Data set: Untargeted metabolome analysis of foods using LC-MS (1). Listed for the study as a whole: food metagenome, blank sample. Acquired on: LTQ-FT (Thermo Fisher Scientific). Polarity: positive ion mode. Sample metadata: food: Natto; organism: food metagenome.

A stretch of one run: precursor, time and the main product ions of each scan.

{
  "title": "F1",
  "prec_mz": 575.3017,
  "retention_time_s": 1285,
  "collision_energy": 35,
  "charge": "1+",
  "ions": [[217.004,0.10],[227.036,0.06],[234.135,0.06],[313.157,0.10],[330.079,0.12],[331.092,0.38],[342.243,0.05],[349.157,0.68],[425.314,0.19],[443.195,0.99],[460.206,0.05],[462.338,0.07],[539.409,0.10],[540.423,0.09],[556.403,0.19],[557.321,1.00],[558.364,0.33],[565.650,0.05]]
}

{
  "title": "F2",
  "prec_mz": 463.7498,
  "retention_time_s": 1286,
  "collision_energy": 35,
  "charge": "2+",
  "ions": [[215.083,0.03],[279.231,0.01],[331.077,0.01],[356.752,1.00],[407.212,0.01],[409.200,0.01],[427.322,0.01],[445.273,0.07],[446.174,0.01],[454.800,0.08],[712.498,0.16]]
}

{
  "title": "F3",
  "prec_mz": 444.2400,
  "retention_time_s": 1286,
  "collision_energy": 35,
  "ions": [[197.108,0.06],[203.170,0.16],[230.160,0.07],[236.976,0.03],[242.142,0.19],[244.228,0.33],[255.165,0.10],[268.172,0.10],[294.237,0.03],[297.255,0.05],[312.181,0.13],[325.194,0.12],[345.155,0.21],[382.366,0.07],[426.252,1.00],[427.235,0.21],[435.248,0.05],[435.947,0.04]]
}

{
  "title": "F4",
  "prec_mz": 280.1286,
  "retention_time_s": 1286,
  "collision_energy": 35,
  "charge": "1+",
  "ions": [[120.042,0.07],[121.020,0.04],[133.050,0.23],[134.082,0.06],[135.960,0.10],[182.096,0.20],[235.131,0.09],[236.166,0.02],[245.220,0.01],[246.199,0.03],[258.258,0.01],[262.255,0.12],[263.187,0.98],[264.073,1.00],[271.976,0.03]]
}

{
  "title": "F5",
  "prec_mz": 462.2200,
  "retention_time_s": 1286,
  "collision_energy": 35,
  "ions": [[201.130,0.10],[225.913,0.06],[244.182,0.22],[262.127,0.22],[276.040,0.05],[295.143,0.08],[313.149,0.34],[330.122,0.30],[331.221,0.27],[357.260,0.07],[380.196,0.07],[398.232,0.09],[408.112,0.29],[426.187,0.47],[443.358,0.15],[444.288,1.00],[445.251,0.08],[452.908,0.11]]
}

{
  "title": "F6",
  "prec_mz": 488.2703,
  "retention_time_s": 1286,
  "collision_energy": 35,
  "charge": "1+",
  "ions": [[146.946,0.25],[229.093,0.15],[242.147,0.07],[258.186,0.24],[260.166,1.00],[262.142,0.15],[276.341,0.07],[318.162,0.59],[324.334,0.08],[342.253,0.39],[356.309,0.07],[387.014,0.06],[399.257,0.07],[452.325,0.16],[453.322,0.11],[470.284,0.96],[471.405,0.14],[479.111,0.13]]
}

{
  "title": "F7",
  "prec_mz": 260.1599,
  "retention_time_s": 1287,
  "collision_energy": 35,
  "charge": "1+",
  "ions": [[129.042,0.01],[147.112,0.02],[242.132,1.00],[243.089,0.84]]
}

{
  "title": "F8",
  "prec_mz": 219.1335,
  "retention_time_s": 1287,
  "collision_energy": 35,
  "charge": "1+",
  "ions": [[86.049,0.01],[131.974,0.39],[172.997,0.75],[201.004,1.00]]
}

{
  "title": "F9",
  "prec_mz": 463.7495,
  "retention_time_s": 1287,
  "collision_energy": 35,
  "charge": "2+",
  "ions": [[215.023,0.02],[356.804,1.00],[407.266,0.01],[427.218,0.02],[441.753,0.01],[445.208,0.07],[446.297,0.01],[454.769,0.08],[712.498,0.12]]
}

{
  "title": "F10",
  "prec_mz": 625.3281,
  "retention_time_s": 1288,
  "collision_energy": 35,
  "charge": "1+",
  "ions": [[242.181,0.02],[249.174,0.03],[267.232,0.03],[284.179,0.03],[324.014,0.03],[346.235,0.03],[362.260,0.03],[380.286,0.13],[382.293,0.03],[397.338,0.08],[470.405,0.05],[496.322,0.03],[579.418,0.03],[589.357,0.06],[590.383,0.03],[606.431,0.06],[607.395,1.00],[608.372,0.06]]
}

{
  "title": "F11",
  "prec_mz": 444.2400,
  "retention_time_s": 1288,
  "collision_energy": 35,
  "ions": [[197.149,0.06],[203.128,0.19],[230.171,0.06],[237.100,0.06],[242.038,0.12],[244.209,0.32],[255.010,0.09],[268.172,0.10],[297.278,0.07],[312.191,0.04],[325.137,0.12],[327.270,0.03],[345.262,0.25],[382.329,0.07],[426.244,1.00],[427.336,0.21],[434.784,0.06],[435.724,0.09]]
}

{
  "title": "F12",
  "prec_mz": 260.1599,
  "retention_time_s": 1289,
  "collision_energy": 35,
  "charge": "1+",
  "ions": [[147.042,0.02],[242.168,1.00],[243.110,0.81]]
}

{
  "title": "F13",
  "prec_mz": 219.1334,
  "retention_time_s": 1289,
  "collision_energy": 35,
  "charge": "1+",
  "ions": [[86.007,0.02],[132.088,0.38],[173.051,0.77],[201.006,1.00]]
}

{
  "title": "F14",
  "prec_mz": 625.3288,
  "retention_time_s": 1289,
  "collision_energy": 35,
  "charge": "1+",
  "ions": [[242.178,0.02],[248.049,0.02],[249.061,0.03],[267.199,0.03],[284.251,0.03],[342.256,0.02],[364.297,0.02],[380.215,0.10],[382.272,0.02],[397.165,0.06],[452.198,0.02],[470.340,0.04],[496.387,0.02],[509.472,0.02],[589.220,0.06],[590.356,0.03],[607.311,1.00],[608.314,0.08]]
}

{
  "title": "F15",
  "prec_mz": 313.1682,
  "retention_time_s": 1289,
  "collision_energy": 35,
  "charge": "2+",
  "ions": [[210.977,0.02],[243.247,0.01],[245.078,0.04],[284.196,0.07],[295.103,0.02],[295.765,0.03],[304.174,1.00],[324.106,0.04],[380.328,0.04],[382.254,0.03],[391.451,0.01],[397.414,0.03],[439.381,0.01],[452.089,0.02],[478.520,0.01],[493.399,0.01],[511.309,0.08],[512.388,0.02]]
}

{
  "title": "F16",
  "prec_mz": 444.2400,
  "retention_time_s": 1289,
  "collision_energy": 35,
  "ions": [[197.166,0.11],[203.137,0.11],[227.018,0.05],[230.129,0.09],[237.107,0.04],[242.065,0.07],[244.142,0.25],[255.075,0.13],[268.080,0.14],[297.157,0.06],[312.136,0.08],[325.249,0.18],[345.192,0.44],[382.274,0.15],[425.656,0.12],[426.304,1.00],[427.194,0.21],[435.306,0.05]]
}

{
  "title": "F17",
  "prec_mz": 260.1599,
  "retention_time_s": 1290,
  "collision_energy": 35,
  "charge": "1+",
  "ions": [[147.151,0.02],[242.142,1.00],[243.080,0.82]]
}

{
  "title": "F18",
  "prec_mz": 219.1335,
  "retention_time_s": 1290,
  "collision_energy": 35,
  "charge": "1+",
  "ions": [[85.994,0.02],[131.978,0.39],[173.049,0.73],[201.035,1.00]]
}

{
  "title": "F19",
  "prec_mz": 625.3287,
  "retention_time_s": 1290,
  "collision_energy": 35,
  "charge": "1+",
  "ions": [[229.163,0.02],[242.112,0.04],[249.166,0.03],[267.203,0.05],[284.118,0.04],[346.165,0.03],[380.339,0.14],[381.282,0.03],[382.416,0.03],[397.348,0.04],[452.135,0.02],[470.184,0.06],[581.390,0.02],[589.247,0.08],[590.378,0.03],[607.373,1.00],[608.424,0.09],[616.082,0.02]]
}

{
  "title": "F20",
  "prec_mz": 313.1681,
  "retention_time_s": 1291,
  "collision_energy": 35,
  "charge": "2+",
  "ions": [[210.937,0.03],[243.053,0.02],[245.040,0.06],[284.194,0.08],[295.118,0.03],[295.867,0.02],[304.195,1.00],[305.999,0.02],[324.067,0.04],[380.313,0.08],[382.361,0.04],[391.165,0.01],[397.280,0.04],[452.134,0.02],[478.321,0.02],[493.291,0.02],[511.298,0.11],[512.328,0.03]]
}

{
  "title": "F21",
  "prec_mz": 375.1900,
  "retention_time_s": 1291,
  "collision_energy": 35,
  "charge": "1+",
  "ions": [[129.980,0.06],[147.018,0.31],[199.109,0.08],[205.161,0.06],[227.034,0.03],[228.183,0.10],[241.988,0.04],[243.220,0.12],[244.156,0.09],[260.306,0.21],[262.245,0.24],[270.144,0.16],[299.981,0.04],[339.189,0.15],[340.180,0.09],[356.411,0.46],[357.270,1.00],[358.261,0.30]]
}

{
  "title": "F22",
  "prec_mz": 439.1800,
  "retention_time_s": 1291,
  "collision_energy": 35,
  "ions": [[147.049,0.01],[265.087,0.10],[293.120,1.00],[364.064,0.24],[421.195,0.08],[422.176,0.01],[429.295,0.02],[430.064,0.05]]
}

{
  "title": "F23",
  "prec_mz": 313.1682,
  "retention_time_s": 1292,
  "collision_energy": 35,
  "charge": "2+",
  "ions": [[211.083,0.02],[243.040,0.02],[245.047,0.09],[284.126,0.07],[289.781,0.02],[294.907,0.02],[295.733,0.03],[304.192,1.00],[324.157,0.05],[380.255,0.09],[382.323,0.06],[391.415,0.02],[397.331,0.03],[439.277,0.02],[478.441,0.02],[493.249,0.02],[511.260,0.13],[512.353,0.04]]
}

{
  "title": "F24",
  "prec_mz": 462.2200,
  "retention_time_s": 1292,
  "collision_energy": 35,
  "ions": [[201.059,0.12],[225.967,0.04],[227.090,0.06],[244.145,0.24],[262.133,0.33],[276.104,0.03],[285.185,0.03],[295.086,0.04],[313.061,0.33],[330.153,0.43],[331.161,0.20],[380.208,0.06],[398.262,0.07],[408.243,0.28],[426.231,0.39],[444.302,1.00],[445.366,0.07],[453.147,0.06]]
}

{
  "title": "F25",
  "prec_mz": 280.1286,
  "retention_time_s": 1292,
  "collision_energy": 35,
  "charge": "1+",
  "ions": [[120.013,0.04],[121.055,0.03],[132.950,0.16],[134.100,0.06],[135.924,0.13],[182.104,0.16],[235.200,0.07],[236.142,0.02],[246.036,0.02],[262.311,0.06],[263.065,0.58],[264.139,1.00],[272.037,0.03]]
}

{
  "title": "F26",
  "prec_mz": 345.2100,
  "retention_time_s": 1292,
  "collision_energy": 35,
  "ions": [[147.012,0.14],[156.993,0.05],[184.989,0.15],[197.143,0.04],[199.143,0.06],[213.124,1.00],[232.049,0.10],[233.219,0.06],[246.217,0.06],[309.689,0.06],[313.066,0.05],[314.059,0.04],[319.884,0.07],[321.936,0.08],[327.192,0.29],[328.229,0.19],[336.006,0.61],[339.247,0.06]]
}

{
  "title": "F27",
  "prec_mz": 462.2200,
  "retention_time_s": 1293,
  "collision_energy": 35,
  "ions": [[173.001,0.04],[201.077,0.14],[226.043,0.03],[227.104,0.04],[244.134,0.32],[262.149,0.29],[276.166,0.03],[295.361,0.03],[313.147,0.30],[330.138,0.37],[331.205,0.23],[357.323,0.04],[380.325,0.04],[397.962,0.04],[408.165,0.25],[426.251,0.31],[444.158,1.00],[445.236,0.11]]
}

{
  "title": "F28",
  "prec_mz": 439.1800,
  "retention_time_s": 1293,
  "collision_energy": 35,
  "ions": [[265.106,0.08],[292.095,0.02],[293.148,1.00],[322.293,0.02],[364.182,0.27],[395.253,0.01],[421.064,0.12],[429.485,0.07]]
}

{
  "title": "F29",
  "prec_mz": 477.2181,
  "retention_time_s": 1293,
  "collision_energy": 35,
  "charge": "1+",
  "ions": [[231.124,0.06],[243.121,0.03],[245.122,0.02],[247.170,0.05],[249.169,0.04],[285.135,0.03],[330.111,0.16],[340.222,0.04],[341.222,0.04],[346.217,0.05],[358.166,0.60],[364.180,0.11],[398.180,0.02],[415.285,0.05],[423.154,0.03],[441.172,0.24],[459.215,1.00],[468.042,0.02]]
}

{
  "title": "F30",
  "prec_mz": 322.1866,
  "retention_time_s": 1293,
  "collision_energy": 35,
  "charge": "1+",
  "ions": [[120.085,0.01],[140.078,0.02],[157.031,0.10],[158.096,0.05],[175.077,0.16],[190.142,0.10],[217.070,0.02],[245.057,0.01],[262.151,0.08],[263.143,0.15],[265.324,0.01],[287.095,0.08],[288.235,0.02],[299.293,0.02],[300.792,0.02],[304.196,0.21],[305.256,1.00],[312.994,0.03]]
}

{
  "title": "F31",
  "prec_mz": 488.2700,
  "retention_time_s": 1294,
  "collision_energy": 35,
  "ions": [[147.015,0.14],[229.108,0.21],[258.214,0.24],[260.111,0.93],[318.129,1.00],[324.054,0.10],[341.239,0.13],[342.093,0.31],[356.216,0.06],[357.301,0.11],[371.105,0.11],[375.281,0.07],[381.101,0.07],[452.276,0.07],[453.316,0.07],[470.211,0.85],[471.247,0.25],[478.956,0.09]]
}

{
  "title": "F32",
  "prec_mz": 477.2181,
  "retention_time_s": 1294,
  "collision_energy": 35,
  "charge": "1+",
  "ions": [[229.034,0.03],[231.117,0.07],[245.146,0.03],[247.148,0.04],[249.087,0.04],[285.109,0.05],[330.094,0.14],[340.060,0.05],[341.173,0.03],[346.226,0.05],[358.159,0.67],[364.211,0.08],[372.235,0.03],[415.298,0.06],[423.155,0.03],[441.270,0.27],[459.220,1.00],[460.269,0.03]]
}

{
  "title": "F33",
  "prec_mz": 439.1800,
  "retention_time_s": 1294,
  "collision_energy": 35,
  "ions": [[265.223,0.10],[276.167,0.01],[293.142,1.00],[322.276,0.01],[364.179,0.29],[420.266,0.03],[421.228,0.11],[429.661,0.04],[430.321,0.03]]
}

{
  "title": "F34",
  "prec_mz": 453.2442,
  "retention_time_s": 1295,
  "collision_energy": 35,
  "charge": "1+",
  "ions": [[178.109,0.02],[203.105,0.03],[206.088,0.01],[223.231,0.12],[251.107,1.00],[303.100,0.06],[316.231,0.02],[434.237,0.12],[435.283,0.10],[444.490,0.02],[445.334,0.01]]
}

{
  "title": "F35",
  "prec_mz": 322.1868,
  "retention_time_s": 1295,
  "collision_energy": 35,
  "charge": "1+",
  "ions": [[112.046,0.02],[119.967,0.02],[139.890,0.03],[156.940,0.10],[158.034,0.04],[175.104,0.16],[190.095,0.11],[217.249,0.02],[246.758,0.02],[262.208,0.07],[263.130,0.15],[265.785,0.02],[287.306,0.07],[288.268,0.04],[304.149,0.23],[305.168,1.00],[312.976,0.05],[316.374,0.02]]
}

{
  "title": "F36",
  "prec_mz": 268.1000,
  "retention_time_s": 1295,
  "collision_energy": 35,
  "ions": [[85.001,0.01],[136.030,1.00],[152.048,0.18],[156.081,0.02],[160.877,0.01],[173.010,0.03],[192.952,0.03],[195.934,0.02],[212.140,0.03],[222.196,0.02],[229.031,0.35],[233.180,0.02],[234.218,0.01],[235.165,0.04],[240.227,0.03],[250.121,0.17],[258.830,0.15],[261.950,0.07]]
}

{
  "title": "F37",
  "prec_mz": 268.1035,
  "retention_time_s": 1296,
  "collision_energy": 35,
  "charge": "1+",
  "ions": [[136.038,1.00],[147.001,0.02],[151.961,0.37],[196.064,0.02],[197.236,0.04],[199.196,0.05],[210.071,0.04],[211.038,0.05],[214.791,0.06],[222.194,0.06],[229.011,0.07],[233.036,0.02],[235.974,0.04],[245.150,0.03],[246.918,0.03],[250.179,0.27],[259.209,0.23],[262.040,0.03]]
}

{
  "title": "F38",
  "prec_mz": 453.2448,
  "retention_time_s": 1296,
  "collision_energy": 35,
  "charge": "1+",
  "ions": [[178.119,0.01],[203.101,0.02],[206.039,0.01],[223.151,0.10],[234.144,0.01],[251.193,1.00],[285.103,0.01],[303.225,0.04],[304.129,0.02],[316.218,0.01],[338.087,0.01],[416.245,0.01],[417.247,0.02],[434.258,0.11],[435.324,0.09],[436.450,0.01],[444.472,0.01]]
}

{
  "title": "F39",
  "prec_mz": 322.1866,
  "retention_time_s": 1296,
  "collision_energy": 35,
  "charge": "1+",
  "ions": [[111.896,0.01],[119.960,0.01],[140.078,0.03],[157.046,0.11],[158.058,0.06],[175.131,0.19],[190.010,0.13],[217.219,0.02],[245.159,0.02],[259.276,0.02],[262.207,0.06],[263.148,0.17],[277.034,0.01],[287.124,0.06],[288.191,0.02],[304.353,0.25],[305.285,1.00],[312.944,0.06]]
}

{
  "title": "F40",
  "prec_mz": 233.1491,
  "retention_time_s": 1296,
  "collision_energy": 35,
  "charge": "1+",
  "ions": [[73.914,0.03],[85.999,0.02],[132.060,0.14],[187.161,0.46],[206.179,0.02],[215.097,1.00],[223.806,0.01]]
}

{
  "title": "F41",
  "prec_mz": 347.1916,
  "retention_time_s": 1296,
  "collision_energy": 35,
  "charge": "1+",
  "ions": [[146.951,0.01],[170.964,0.01],[198.925,0.05],[200.186,0.07],[215.040,0.02],[216.091,0.18],[225.164,0.02],[228.063,0.06],[259.760,0.01],[310.943,0.02],[326.251,0.01],[329.193,1.00],[330.170,0.09]]
}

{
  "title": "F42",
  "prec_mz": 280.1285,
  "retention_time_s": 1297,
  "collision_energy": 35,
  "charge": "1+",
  "ions": [[120.085,0.05],[133.020,0.19],[235.205,0.02],[245.163,0.03],[262.330,0.21],[263.164,1.00],[271.030,0.01]]
}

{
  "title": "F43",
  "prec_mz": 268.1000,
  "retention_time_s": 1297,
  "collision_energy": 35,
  "ions": [[85.917,0.01],[136.012,0.38],[152.009,1.00],[205.155,0.01],[214.797,0.02],[228.913,0.02],[244.282,0.04],[251.125,0.01],[259.245,0.14],[260.292,0.01]]
}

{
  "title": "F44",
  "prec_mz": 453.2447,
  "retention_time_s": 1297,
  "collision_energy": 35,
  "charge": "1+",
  "ions": [[203.129,0.03],[223.106,0.13],[251.104,1.00],[303.133,0.02],[316.229,0.02],[434.419,0.08],[435.283,0.09],[436.217,0.01],[441.685,0.01],[443.702,0.02]]
}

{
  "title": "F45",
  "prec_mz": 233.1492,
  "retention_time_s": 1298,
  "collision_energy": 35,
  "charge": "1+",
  "ions": [[85.870,0.02],[132.036,0.13],[169.103,0.01],[187.083,0.47],[215.033,1.00]]
}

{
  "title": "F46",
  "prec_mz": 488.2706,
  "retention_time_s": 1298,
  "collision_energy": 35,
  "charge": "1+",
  "ions": [[147.082,0.22],[229.006,0.23],[243.232,0.07],[258.129,0.13],[260.157,0.84],[262.116,0.09],[318.235,0.75],[324.111,0.07],[341.244,0.23],[342.221,0.36],[354.180,0.06],[357.263,0.05],[416.393,0.06],[452.259,0.12],[453.202,0.09],[470.147,1.00],[471.352,0.11],[479.198,0.19]]
}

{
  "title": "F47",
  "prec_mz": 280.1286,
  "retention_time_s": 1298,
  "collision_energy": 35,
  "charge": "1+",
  "ions": [[119.978,0.06],[133.047,0.17],[166.032,0.01],[235.151,0.02],[245.134,0.03],[262.085,0.14],[263.068,1.00],[270.833,0.01]]
}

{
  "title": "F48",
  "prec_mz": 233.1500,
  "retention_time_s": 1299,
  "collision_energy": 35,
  "ions": [[73.953,0.06],[85.953,0.02],[132.031,0.13],[187.172,0.45],[215.036,1.00]]
}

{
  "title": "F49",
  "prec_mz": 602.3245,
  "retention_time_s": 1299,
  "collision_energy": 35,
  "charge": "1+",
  "ions": [[231.994,0.05],[303.276,0.65],[329.345,0.05],[347.250,0.04],[400.458,0.12],[401.359,0.16],[418.320,1.00],[494.986,0.12],[513.246,0.12],[513.884,0.03],[531.406,0.32],[533.804,0.04],[558.533,0.03],[566.356,0.06],[567.442,0.17],[583.793,0.12],[584.472,0.23],[585.397,0.14]]
}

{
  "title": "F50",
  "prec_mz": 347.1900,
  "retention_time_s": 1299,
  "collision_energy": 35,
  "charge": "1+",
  "ions": [[177.009,0.01],[199.232,0.10],[200.097,0.08],[213.001,0.01],[214.039,0.04],[215.993,0.20],[228.142,0.14],[234.219,0.01],[311.046,0.01],[329.179,1.00],[330.207,0.14],[331.157,0.02],[337.881,0.12],[338.838,0.03]]
}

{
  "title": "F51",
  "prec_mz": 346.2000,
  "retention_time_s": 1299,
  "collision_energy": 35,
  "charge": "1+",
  "ions": [[130.079,0.05],[148.040,0.13],[171.084,0.19],[199.008,1.00],[212.970,0.22],[214.107,0.11],[256.859,0.02],[262.998,0.04],[271.138,0.06],[300.140,0.03],[325.311,0.02],[328.166,0.09],[331.772,0.02],[333.828,0.02],[336.992,0.11],[337.791,0.02],[338.412,0.02],[339.831,0.04]]
}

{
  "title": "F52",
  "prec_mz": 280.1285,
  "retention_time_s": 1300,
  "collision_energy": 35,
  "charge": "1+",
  "ions": [[119.965,0.06],[132.960,0.17],[166.083,0.01],[235.194,0.02],[245.148,0.03],[262.090,0.13],[263.068,1.00],[271.167,0.02]]
}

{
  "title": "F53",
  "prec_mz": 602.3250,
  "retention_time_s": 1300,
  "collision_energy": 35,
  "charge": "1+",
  "ions": [[232.270,0.10],[251.215,0.04],[303.277,0.59],[327.212,0.04],[400.307,0.04],[401.370,0.05],[418.355,1.00],[456.385,0.05],[494.947,0.10],[510.134,0.04],[513.347,0.09],[514.576,0.05],[515.606,0.04],[531.393,0.38],[539.155,0.04],[567.258,0.18],[584.398,0.22],[585.438,0.13]]
}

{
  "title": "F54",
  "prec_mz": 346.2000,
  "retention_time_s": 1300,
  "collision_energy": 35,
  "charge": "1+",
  "ions": [[148.014,0.16],[156.131,0.05],[171.089,0.17],[199.077,1.00],[213.137,0.21],[239.083,0.05],[253.146,0.07],[257.129,0.04],[271.095,0.16],[286.174,0.04],[310.099,0.04],[327.249,0.09],[328.226,0.24],[329.336,0.09],[334.362,0.08],[336.676,0.25],[338.368,0.06],[339.764,0.10]]
}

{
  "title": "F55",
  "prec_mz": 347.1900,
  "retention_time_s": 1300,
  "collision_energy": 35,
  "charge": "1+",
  "ions": [[146.953,0.02],[148.022,0.03],[171.089,0.04],[172.047,0.02],[185.121,0.02],[198.950,0.21],[200.081,0.08],[213.019,0.05],[213.962,0.05],[216.119,0.17],[228.092,0.10],[271.223,0.01],[311.275,0.02],[312.222,0.01],[329.137,1.00],[330.177,0.10],[338.242,0.10],[339.342,0.01]]
}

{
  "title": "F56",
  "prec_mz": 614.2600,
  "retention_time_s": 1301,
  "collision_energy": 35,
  "ions": [[235.163,0.08],[346.289,0.02],[477.225,0.03],[578.530,0.02],[596.310,1.00],[597.272,0.01]]
}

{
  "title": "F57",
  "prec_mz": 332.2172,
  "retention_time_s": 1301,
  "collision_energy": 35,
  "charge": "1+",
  "ions": [[147.068,0.01],[148.026,0.01],[185.129,0.07],[199.088,0.02],[212.997,1.00],[227.063,0.09],[243.131,0.01],[314.200,0.69],[322.820,0.05],[323.886,0.02],[326.137,0.01]]
}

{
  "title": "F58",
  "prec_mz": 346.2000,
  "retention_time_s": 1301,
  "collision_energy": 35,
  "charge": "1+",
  "ions": [[133.068,0.02],[148.026,0.15],[156.110,0.02],[171.120,0.14],[184.980,0.05],[199.064,1.00],[213.011,0.22],[213.986,0.03],[234.934,0.02],[247.146,0.02],[263.033,0.02],[271.093,0.03],[310.327,0.02],[328.189,0.07],[329.272,0.02],[336.928,0.09],[337.687,0.03],[339.921,0.02]]
}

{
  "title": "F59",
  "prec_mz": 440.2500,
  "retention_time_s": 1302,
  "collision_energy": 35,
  "ions": [[147.188,0.02],[169.089,0.02],[196.975,0.10],[227.195,0.03],[244.161,0.76],[265.086,0.02],[266.173,0.04],[293.151,0.42],[294.187,0.41],[341.282,1.00],[364.108,0.09],[365.256,0.09],[395.417,0.02],[396.228,0.03],[421.337,0.04],[422.179,0.10],[423.373,0.03],[431.356,0.04]]
}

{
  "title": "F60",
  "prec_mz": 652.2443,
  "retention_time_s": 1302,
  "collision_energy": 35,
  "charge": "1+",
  "ions": [[292.249,0.03],[310.230,0.09],[436.170,0.04],[454.141,0.07],[472.226,0.23],[490.248,0.01],[505.269,0.01],[519.557,0.01],[597.585,0.02],[598.291,0.13],[615.632,0.03],[616.313,0.20],[634.199,1.00],[643.052,0.01]]
}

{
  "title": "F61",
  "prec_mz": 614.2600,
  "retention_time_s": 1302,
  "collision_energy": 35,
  "ions": [[235.195,0.07],[346.258,0.03],[477.306,0.03],[596.312,1.00],[605.200,0.01]]
}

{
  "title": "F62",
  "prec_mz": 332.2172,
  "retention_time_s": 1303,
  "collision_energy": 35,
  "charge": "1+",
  "ions": [[147.012,0.01],[185.124,0.08],[213.117,1.00],[227.055,0.12],[314.244,0.62],[322.840,0.03]]
}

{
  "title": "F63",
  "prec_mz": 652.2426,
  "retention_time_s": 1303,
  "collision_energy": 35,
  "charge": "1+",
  "ions": [[292.259,0.02],[310.155,0.13],[436.240,0.03],[454.218,0.06],[472.219,0.21],[490.225,0.02],[597.365,0.01],[598.304,0.13],[616.091,0.22],[633.628,0.09],[634.243,1.00],[635.489,0.01],[643.164,0.02]]
}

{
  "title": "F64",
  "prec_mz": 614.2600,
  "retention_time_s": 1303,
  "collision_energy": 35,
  "ions": [[235.174,0.08],[346.260,0.03],[477.428,0.03],[498.293,0.01],[578.473,0.02],[595.689,0.08],[596.467,1.00],[597.446,0.01],[605.711,0.01]]
}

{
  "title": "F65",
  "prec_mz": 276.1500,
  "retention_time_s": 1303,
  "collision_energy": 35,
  "ions": [[85.998,0.01],[132.020,0.05],[142.911,0.03],[144.971,0.09],[170.978,0.26],[175.070,0.01],[215.088,0.01],[226.983,0.02],[229.832,0.01],[232.202,0.02],[234.792,0.02],[240.069,0.03],[241.150,0.01],[249.156,0.02],[252.812,0.02],[258.124,1.00],[259.177,0.05]]
}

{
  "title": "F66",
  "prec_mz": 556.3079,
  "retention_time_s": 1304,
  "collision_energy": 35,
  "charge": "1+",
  "ions": [[226.130,0.05],[341.321,0.04],[358.208,1.00],[424.182,0.01],[520.413,0.02],[537.661,0.02],[538.334,0.05],[539.445,0.05]]
}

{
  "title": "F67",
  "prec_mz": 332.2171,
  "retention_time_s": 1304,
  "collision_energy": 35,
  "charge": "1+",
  "ions": [[147.054,0.03],[148.048,0.01],[185.052,0.10],[213.093,1.00],[227.048,0.12],[243.047,0.01],[314.220,0.67],[322.970,0.04]]
}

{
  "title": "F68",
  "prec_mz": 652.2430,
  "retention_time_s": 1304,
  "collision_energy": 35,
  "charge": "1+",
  "ions": [[292.234,0.01],[310.234,0.10],[436.291,0.02],[454.270,0.07],[471.553,0.01],[472.179,0.20],[488.513,0.01],[489.681,0.01],[490.296,0.01],[597.710,0.02],[598.347,0.10],[616.199,0.16],[634.253,1.00]]
}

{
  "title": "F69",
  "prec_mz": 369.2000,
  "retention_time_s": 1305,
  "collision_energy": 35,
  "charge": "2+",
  "ions": [[173.024,0.02],[197.071,0.02],[270.249,0.03],[349.283,0.01],[351.264,0.01],[353.271,0.02],[360.311,1.00],[480.319,0.03]]
}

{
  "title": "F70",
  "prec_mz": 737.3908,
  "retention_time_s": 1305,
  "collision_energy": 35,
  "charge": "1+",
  "ions": [[349.091,0.03],[367.319,0.44],[480.375,0.10],[487.350,0.02],[564.458,0.08],[582.482,0.09],[600.478,0.06],[608.428,0.04],[701.445,0.09],[719.401,1.00]]
}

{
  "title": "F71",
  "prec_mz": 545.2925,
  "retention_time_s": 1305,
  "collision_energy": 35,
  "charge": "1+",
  "ions": [[201.129,0.04],[223.062,0.05],[240.193,0.03],[258.078,0.17],[270.182,0.06],[276.111,0.17],[300.070,0.10],[329.271,0.09],[347.191,0.43],[371.141,0.14],[398.709,0.21],[399.312,1.00],[430.183,0.07],[509.381,0.07],[527.211,0.54],[528.314,0.12],[535.651,0.07],[536.650,0.03]]
}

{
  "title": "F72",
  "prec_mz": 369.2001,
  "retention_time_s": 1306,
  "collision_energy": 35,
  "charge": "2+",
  "ions": [[197.059,0.03],[240.212,0.01],[270.179,0.02],[349.229,0.01],[351.236,0.02],[353.300,0.02],[360.335,1.00],[480.342,0.03]]
}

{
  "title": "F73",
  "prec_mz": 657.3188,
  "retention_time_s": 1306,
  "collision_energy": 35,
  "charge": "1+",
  "ions": [[226.142,0.09],[244.098,0.87],[286.045,0.08],[315.056,0.08],[396.125,0.09],[414.287,1.00],[422.308,0.08],[443.285,0.14],[460.301,0.42],[461.363,0.16],[511.392,0.15],[551.361,0.40],[552.445,0.17],[557.339,0.41],[558.413,0.31],[638.192,0.22],[639.446,0.35],[640.383,0.27]]
}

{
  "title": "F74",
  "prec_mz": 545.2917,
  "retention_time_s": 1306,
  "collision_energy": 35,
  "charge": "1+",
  "ions": [[240.098,0.04],[241.114,0.04],[258.203,0.17],[270.210,0.05],[276.191,0.10],[300.145,0.05],[328.245,0.04],[328.974,0.05],[347.194,0.28],[371.243,0.15],[381.276,0.04],[399.199,1.00],[430.296,0.04],[446.201,0.06],[526.481,0.09],[527.375,0.20],[528.230,0.12],[536.565,0.05]]
}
